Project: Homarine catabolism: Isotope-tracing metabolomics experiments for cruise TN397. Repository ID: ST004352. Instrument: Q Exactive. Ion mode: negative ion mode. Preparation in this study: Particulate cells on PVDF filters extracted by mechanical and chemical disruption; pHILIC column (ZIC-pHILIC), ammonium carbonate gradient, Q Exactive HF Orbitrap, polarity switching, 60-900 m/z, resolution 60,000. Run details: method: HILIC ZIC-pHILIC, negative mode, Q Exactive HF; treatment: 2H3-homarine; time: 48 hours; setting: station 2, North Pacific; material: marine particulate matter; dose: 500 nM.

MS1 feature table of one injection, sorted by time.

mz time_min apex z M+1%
98.9657 3.18 4.8e5 - -
80.0243 3.18 7.3e4 - -
85.0032 3.18 6.0e4 - -
97.0032 3.18 5.4e4 - -
126.0395 3.20 4.4e4 - -
114.9353 3.23 9.5e4 - -
61.0268 3.23 9.0e4 - -
94.0036 3.23 8.6e4 - -
126.0299 3.23 6.2e4 - -
137.0541 3.23 5.6e4 - -
200.0574 3.23 4.8e4 - -
99.0553 3.23 4.5e4 - -
151.0505 3.23 4.4e4 - -
157.0115 3.24 5.4e4 - -
325.1846 3.26 4.6e4 - -
191.0569 3.27 7.1e4 - -
239.1401 3.27 7.1e4 - -
136.9905 3.29 1.2e5 - -
248.7666 3.32 7.3e4 - -
169.0514 3.32 6.5e4 - -
83.0433 3.32 5.8e4 - -
249.1776 3.33 6.4e4 - -
105.9824 3.33 5.0e4 - -
85.0032 3.33 5.0e4 - -
227.1049 3.35 5.8e4 - -
149.0542 3.35 4.6e4 - -
98.9657 3.36 5.1e5 - -
137.0348 3.36 2.8e5 - -
173.0454 3.36 1.6e5 - -
201.0891 3.36 6.7e4 - -
196.0625 3.36 6.5e4 - -
103.0291 3.36 4.8e4 - -
131.0435 3.36 4.7e4 - -
125.0711 3.38 6.7e4 - -
289.0934 3.40 7.2e4 - -
228.0699 3.41 4.7e4 - -
98.9657 3.44 4.5e5 - -
93.0447 3.44 1.6e5 - -
133.9910 3.44 5.2e4 - -
114.9351 3.47 8.2e4 - -
98.9658 3.50 5.4e5 - -
138.0664 3.50 2.2e5 - -
117.0197 3.50 9.1e4 - -
108.0445 3.52 4.6e4 - -
199.1701 3.53 6.1e4 - -
99.0077 3.53 5.2e4 - -
61.0041 3.55 9.7e4 - -
114.9352 3.55 9.2e4 - -
90.9703 3.55 4.9e4 - -
98.9548 3.58 4.1e5 - -
110.9747 3.58 3.2e5 - -
160.9719 3.59 9.2e4 - -
172.0705 3.59 4.9e4 - -
192.0888 3.59 4.9e4 - -
61.0016 3.61 2.2e5 - -
143.0353 3.61 7.4e4 - -
96.0444 3.61 7.1e4 - -
143.0706 3.61 4.9e4 - -
132.0387 3.61 4.9e4 - -
61.0173 3.64 5.5e5 - -
122.0238 3.64 5.1e5 - -
98.9657 3.67 4.3e5 - -
134.0462 3.67 1.1e5 - -
336.3279 3.67 8.5e4 - -
116.9335 3.67 5.2e4 - -
66.0166 3.67 4.6e4 - -
84.9501 3.68 3.7e5 - -
357.0621 3.68 7.5e4 - -
139.0058 3.68 5.5e4 - -
123.0302 3.68 5.2e4 - -
200.0574 3.70 6.1e4 - -
108.0445 3.70 5.9e4 - -
74.9927 3.70 5.5e4 - -
221.1547 3.70 5.1e4 - -
227.1121 3.70 4.5e4 - -
115.0059 3.70 4.5e4 - -
213.0121 3.71 1.2e5 - -
114.9352 3.71 7.3e4 - -
200.0022 3.73 6.5e4 - -
87.0076 3.74 3.5e5 - -
178.0266 3.74 9.5e4 - -
217.1194 3.74 8.4e4 - -
258.1461 3.74 6.1e4 - -
473.2837 3.74 4.4e4 - -
103.0390 3.78 2.4e5 - -
155.0012 3.78 1.3e5 - -
115.0139 3.78 5.6e4 - -
161.0642 3.78 4.5e4 - -
139.0061 3.81 4.6e5 - -
115.0391 3.81 4.1e5 - -
187.1085 3.81 9.6e4 - -
98.9658 3.82 4.7e5 - -
169.0513 3.82 7.5e4 - -
159.0670 3.84 6.3e5 - -
175.0620 3.84 6.1e5 - -
90.0087 3.84 5.9e5 - -
157.0513 3.84 5.8e5 - -
138.0665 3.84 5.5e5 - -
177.0777 3.84 5.1e5 - -
108.0556 3.84 5.0e5 - -
96.0556 3.84 4.8e5 - -
162.0666 3.84 4.6e5 - -
84.0192 3.84 4.3e5 - -
134.0715 3.84 4.0e5 - -
149.0461 3.84 3.7e5 - -
172.0623 3.84 3.7e5 - -
121.0398 3.84 3.7e5 - -
160.0622 3.84 3.5e5 - -
144.0559 3.84 3.4e5 - -
161.0462 3.84 3.4e5 - -
189.0778 3.84 3.4e5 - -
202.0731 3.84 3.4e5 - -
116.0244 3.84 3.3e5 - -
146.0716 3.84 3.1e5 - -
161.0826 3.84 2.8e5 - -
133.0398 3.84 2.7e5 - -
162.0778 3.84 2.6e5 - -
173.0827 3.84 2.6e5 - -
113.0346 3.84 2.5e5 - -
148.0620 3.84 2.5e5 - -
94.0400 3.84 2.5e5 - -
158.0465 3.84 2.5e5 - -
94.0287 3.84 2.3e5 - -
200.0939 3.84 2.3e5 - -
151.0617 3.84 2.3e5 - -
104.0244 3.84 2.3e5 - -
119.0241 3.84 2.2e5 - -
190.0730 3.84 2.2e5 - -
160.0510 3.84 2.2e5 - -
174.0780 3.84 2.1e5 - -
112.0396 3.84 2.1e5 - -
112.0506 3.84 2.1e5 - -
140.0457 3.84 2.1e5 - -
225.0893 3.84 2.1e5 - -
216.0890 3.84 2.1e5 - -
173.0463 3.84 2.0e5 - -
166.0615 3.84 1.9e5 - -
198.0782 3.84 1.9e5 - -
204.0888 3.84 1.9e5 - -
164.0823 3.84 1.9e5 - -
139.0505 3.84 1.9e5 - -
127.0504 3.84 1.8e5 - -
185.0828 3.84 1.8e5 - -
165.0776 3.84 1.8e5 - -
137.0460 3.84 1.8e5 - -
117.0199 3.84 1.8e5 - -
184.0625 3.84 1.7e5 - -
201.0779 3.84 1.7e5 - -
187.0620 3.84 1.7e5 - -
149.0824 3.84 1.7e5 - -
164.0460 3.84 1.7e5 - -
123.0190 3.84 1.7e5 - -
156.0560 3.84 1.6e5 - -
94.0036 3.84 1.6e5 - -
146.0352 3.84 1.5e5 - -
203.0935 3.84 1.5e5 - -
178.0618 3.84 1.4e5 - -
191.0934 3.84 1.4e5 - -
174.0668 3.84 1.4e5 - -
154.0615 3.84 1.4e5 - -
80.0243 3.84 1.4e5 - -
115.0503 3.84 1.4e5 - -
183.0671 3.84 1.4e5 - -
199.0735 3.84 1.3e5 - -
228.0891 3.84 1.3e5 - -
122.0714 3.84 1.3e5 - -
188.0574 3.84 1.3e5 - -
230.1050 3.84 1.3e5 - -
138.0301 3.84 1.3e5 - -
119.0479 3.84 1.2e5 - -
178.0729 3.84 1.2e5 - -
201.0891 3.84 1.2e5 - -
243.1002 3.84 1.2e5 - -
239.1060 3.84 1.2e5 - -
99.0553 3.84 1.2e5 - -
176.0825 3.84 1.2e5 - -
193.0728 3.84 1.2e5 - -
205.0726 3.84 1.1e5 - -
125.0711 3.84 1.1e5 - -
126.0300 3.84 1.1e5 - -
101.0346 3.84 1.1e5 - -
176.0574 3.84 1.0e5 - -
200.0575 3.84 1.0e5 - -
146.0464 3.84 9.9e4 - -
143.0354 3.84 9.9e4 - -
139.0616 3.84 9.6e4 - -
108.0323 3.84 9.5e4 - -
164.0572 3.84 9.2e4 - -
110.0714 3.84 9.1e4 - -
191.0570 3.84 9.1e4 - -
227.1053 3.84 9.0e4 - -
218.1048 3.84 8.9e4 - -
151.0506 3.84 8.7e4 - -
95.9750 3.84 8.2e4 - -
96.0444 3.84 7.3e4 - -
217.0840 3.84 7.0e4 - -
211.0736 3.84 6.9e4 - -
223.0739 3.84 6.4e4 - -
137.0712 3.84 6.3e4 - -
182.0468 3.84 5.3e4 - -
